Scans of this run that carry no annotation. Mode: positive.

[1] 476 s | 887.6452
<Mz>115.1121 115.1269 117.0936 133.9691 173.1483 226.1143 231.1958 232.2050 233.1818 249.2030 250.2159 265.1616 289.2431 368.2755 551.3723 772.8200 883.5726 884.8961</Mz>
<y>32.1 28.1 29.1 26.9 100.0 27.2 62.7 54.4 29.7 26.9 27.5 26.0 85.3 25.7 29.7 28.7 34.9 29.7</y>

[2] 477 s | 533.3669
<Mz>101.0567 103.0740 126.0295 127.1469 155.0724 191.1318 205.1461 220.0311 229.2176 257.1982 327.7628 347.2353 389.0892 420.3396 530.4329 531.3434 531.4116 531.8591</Mz>
<y>45.7 52.0 57.8 50.9 42.8 54.9 57.8 69.3 85.0 68.8 56.1 49.7 51.4 46.2 96.5 100.0 56.6 75.1</y>

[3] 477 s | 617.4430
<Mz>87.0401 89.0603 101.0563 147.1045 171.1804 177.1075 199.1512 209.1257 228.1206 254.1492 261.1696 335.2154 477.3669 489.3149 546.3530 557.3900 560.3323 587.0174</Mz>
<y>73.1 100.0 56.6 78.3 75.7 69.6 61.8 99.2 64.3 62.6 65.2 54.8 56.6 74.8 55.7 63.5 60.9 98.3</y>

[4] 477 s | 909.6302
<Mz>143.1140 219.0979 234.0190 415.7172 461.7182 519.3194 531.2905 554.3424 559.3051 592.3914 627.0648 656.4606 687.4882 797.6924 800.3227 831.5846 895.0624 905.6938</Mz>
<y>42.4 34.6 35.1 41.9 45.0 55.0 48.2 51.8 51.8 31.4 45.0 39.3 48.7 42.4 33.5 34.0 37.7 100.0</y>

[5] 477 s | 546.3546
<Mz>101.0585 143.1055 170.9958 177.1200 184.8853 215.1989 223.0876 228.1245 235.1527 273.1586 305.1402 335.0395 344.0656 350.0251 452.0068 528.5013 535.3770 544.5865</Mz>
<y>65.4 66.1 56.9 80.8 50.0 49.2 60.0 68.4 53.8 67.7 65.4 46.9 50.8 62.3 53.8 58.5 81.5 100.0</y>

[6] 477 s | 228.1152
<Mz>75.0449 99.0556 140.0024 186.9822 201.9638 228.1185</Mz>
<y>8.0 2.8 8.5 10.7 9.8 100.0</y>

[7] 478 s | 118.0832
<Mz>118.0871</Mz>
<y>100.0</y>

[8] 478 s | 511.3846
<Mz>81.0359 104.0076 175.1264 233.2268 242.8475 256.3053 261.2210 262.2256 273.2455 284.3283 319.2634 320.2591 431.2661 508.5821 508.6206 509.3635 509.4019 509.5837</Mz>
<y>13.4 11.7 13.3 11.6 18.0 27.6 96.3 17.5 16.3 11.9 49.8 14.9 13.9 91.2 19.7 19.7 16.0 100.0</y>

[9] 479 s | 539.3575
<Mz>131.0759 223.0745 228.1194 257.2538 263.0684 266.8201 281.2489 318.9911 333.7168 333.9620 374.9921 407.2595 411.0851 497.2900 536.3866 536.6053 537.6033 539.3575</Mz>
<y>15.5 15.5 11.1 14.2 10.6 9.0 14.1 11.1 8.4 9.6 10.9 13.8 9.0 19.6 11.9 20.6 9.5 100.0</y>

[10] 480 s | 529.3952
<Mz>117.0909 151.0849 157.1204 185.8967 198.1164 228.1291 255.1532 261.2186 273.2501 321.0228 342.1226 349.2487 360.8036 434.3932 454.3513 473.2313 485.9461 489.0842</Mz>
<y>88.3 69.4 45.9 55.0 68.5 97.3 52.3 100.0 64.9 61.3 66.7 39.7 57.7 55.9 38.7 43.2 87.4 47.8</y>

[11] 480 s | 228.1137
<Mz>124.1120 137.1000 141.9296 145.9556 186.9563 200.9732 211.1258</Mz>
<y>99.0 65.0 87.0 70.0 61.0 100.0 51.0</y>

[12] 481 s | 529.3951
<Mz>89.0640 117.0926 177.1086 229.1072 246.8367 251.1644 261.2296 281.1101 283.2612 292.2133 297.2417 377.2057 377.7885 384.3270 417.2600 475.2954 526.3519 527.3853</Mz>
<y>97.4 100.0 66.4 79.0 53.8 62.2 54.6 58.0 54.6 63.8 55.5 58.8 82.3 64.7 62.2 86.5 74.8 64.7</y>

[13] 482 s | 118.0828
<Mz>118.0850 118.1219 118.1583</Mz>
<y>100.0 10.1 5.2</y>

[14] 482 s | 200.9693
<Mz>82.0260 137.9632 141.9377 155.9717 182.9542 200.9690</Mz>
<y>27.2 43.0 20.2 11.7 33.0 100.0</y>

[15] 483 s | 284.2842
<Mz>85.1038 185.1583 228.1174 241.2665 282.2922</Mz>
<y>12.9 40.5 37.9 68.1 100.0</y>

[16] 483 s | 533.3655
<Mz>89.0585 99.0860 117.0905 133.0845 175.1895 177.1133 190.1141 195.1248 197.1058 199.1240 221.1377 228.1167 265.1637 271.2083 304.0019 371.2595 528.3159 531.3620</Mz>
<y>35.0 14.8 18.6 48.7 15.3 44.7 15.7 14.4 18.8 13.7 14.6 18.8 20.9 13.9 13.6 15.7 20.0 100.0</y>

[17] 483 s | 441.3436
<Mz>82.9431 99.0806 213.1613 228.1191 231.0406 235.2139 237.1056 247.2038 277.8176 292.0113 292.1816 309.3184 310.8022 347.2666 373.7412 397.8329 423.3623 439.3763</Mz>
<y>64.3 84.8 93.7 70.5 60.7 64.3 70.5 80.3 78.5 58.0 100.0 47.3 57.1 75.9 77.7 50.0 74.1 44.6</y>

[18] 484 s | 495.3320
<Mz>101.0592 133.0834 189.1726 228.1225 229.9792 295.0091 301.2133 347.0053 377.2036 393.8916 411.3684 436.1803 461.3812 477.3995 492.3725 493.3035 495.3340</Mz>
<y>27.4 15.1 13.8 8.6 8.9 5.5 13.3 6.0 8.1 3.8 7.4 9.7 6.9 3.0 6.9 7.5 100.0</y>

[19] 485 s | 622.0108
<Mz>181.0092 191.9576 229.9188 269.2507 271.2680 278.1895 300.1854 319.2756 393.2000 436.3502 477.9877 558.0806 618.9233 619.4149 619.4474 619.9181 620.4188 622.0187</Mz>
<y>17.4 18.3 23.4 15.5 14.9 28.7 15.7 19.5 15.1 14.2 21.4 15.9 20.6 29.9 18.9 55.2 47.8 100.0</y>

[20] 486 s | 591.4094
<Mz>99.0808 101.0973 127.1446 184.1065 213.1038 233.1721 242.1328 271.2627 272.1917 317.8553 347.2796 371.2276 427.2296 498.5781 530.6271 588.4628 589.3842 589.4574</Mz>
<y>26.6 20.1 24.1 28.8 25.4 29.7 27.2 24.8 27.2 20.4 24.1 29.4 26.6 20.7 20.4 91.6 27.5 100.0</y>

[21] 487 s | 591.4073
<Mz>140.0671 187.1348 197.1318 198.1210 254.8288 285.1706 330.1967 371.2414 372.2592 400.8799 449.7668 467.3005 566.8302 588.4514 588.5530 589.3687 589.4579 589.7372</Mz>
<y>58.2 41.2 36.1 38.7 38.2 43.3 42.3 42.8 38.2 35.6 42.8 35.1 37.6 100.0 36.6 50.5 63.4 72.2</y>

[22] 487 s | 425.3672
<Mz>109.0987 140.0702 163.1458 192.1882 228.0818 228.1243 232.1768 233.1911 284.8152 343.2916 359.8174 360.7733 363.8575 396.3390 423.2583 423.3488 425.3727</Mz>
<y>52.2 26.0 30.4 24.7 32.4 80.8 22.1 23.7 11.5 24.0 12.2 37.2 15.7 17.6 27.6 26.6 100.0</y>

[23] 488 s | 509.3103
<Mz>89.0606 105.0921 107.9637 133.0852 183.2126 187.1647 228.1551 231.0568 232.1273 243.1476 244.8634 252.1656 289.1617 320.1807 340.7706 381.2085 444.7194 500.6763</Mz>
<y>75.4 74.6 100.0 72.9 72.9 79.6 94.1 67.8 67.8 89.0 76.2 96.6 64.4 77.1 76.2 96.6 67.8 67.8</y>

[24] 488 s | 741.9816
<Mz>133.0867 166.0954 177.1137 216.1319 216.9184 221.1387 228.1160 276.1524 303.1295 321.2237 424.3064 483.3603 543.4645 699.9125 703.4102 709.4639 725.4227 738.5373</Mz>
<y>100.0 32.1 60.0 27.6 25.0 89.8 27.0 54.0 25.9 27.6 25.9 26.7 27.8 26.1 25.3 31.8 27.8 29.5</y>

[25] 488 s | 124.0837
<Mz>123.0928 123.1144 124.0353 124.0873</Mz>
<y>10.6 5.3 9.3 100.0</y>

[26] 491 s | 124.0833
<Mz>115.9614 124.0865</Mz>
<y>2.0 100.0</y>

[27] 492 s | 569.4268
<Mz>85.0967 96.9203 125.1301 127.1475 158.1218 163.1098 179.1776 251.1663 252.1814 258.9812 261.2222 262.2211 319.2604 320.2615 349.7158 496.2342 566.6215 567.6221</Mz>
<y>25.5 20.0 21.1 35.0 20.4 49.4 22.7 33.2 23.0 26.0 93.9 32.3 100.0 39.2 19.5 26.0 71.0 62.4</y>

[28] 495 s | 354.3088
<Mz>97.0989 101.0406 111.0646 131.0872 135.0751 147.0809 148.0826 153.1611 154.1080 161.0979 163.1259 293.2602 296.2914 313.2975 331.3018 332.3058 337.3159 349.3248</Mz>
<y>7.2 8.8 5.9 8.6 5.3 7.0 8.1 6.2 6.1 8.9 6.8 5.7 10.1 18.0 100.0 25.2 5.3 6.0</y>

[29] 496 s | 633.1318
<Mz>85.1066 97.1034 103.0384 117.0909 287.2642 375.1907 462.2757 571.4230 576.3868 577.3877 590.3660 593.8411 604.3882 614.3589 615.8793 616.3699 623.5174 631.4963</Mz>
<y>39.7 87.3 44.1 38.3 52.5 38.7 38.7 51.0 100.0 64.2 43.6 56.4 62.3 51.5 52.5 37.7 40.2 38.7</y>

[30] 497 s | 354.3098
<Mz>77.0057 99.0634 113.0752 115.0751 117.0725 140.0853 142.1092 147.0840 149.0996 161.1033 201.1637 266.0535 313.2888 314.3044 331.3007 332.3014 333.3061 336.3071</Mz>
<y>7.1 14.6 5.4 6.3 8.7 6.7 7.2 22.0 5.0 4.7 7.2 5.4 23.1 7.1 100.0 14.4 4.2 5.9</y>

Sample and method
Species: Homo sapiens
Acquired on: maXis
Preparation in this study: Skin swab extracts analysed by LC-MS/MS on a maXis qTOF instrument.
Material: skin swab extract
Data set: skin swabs
Accession: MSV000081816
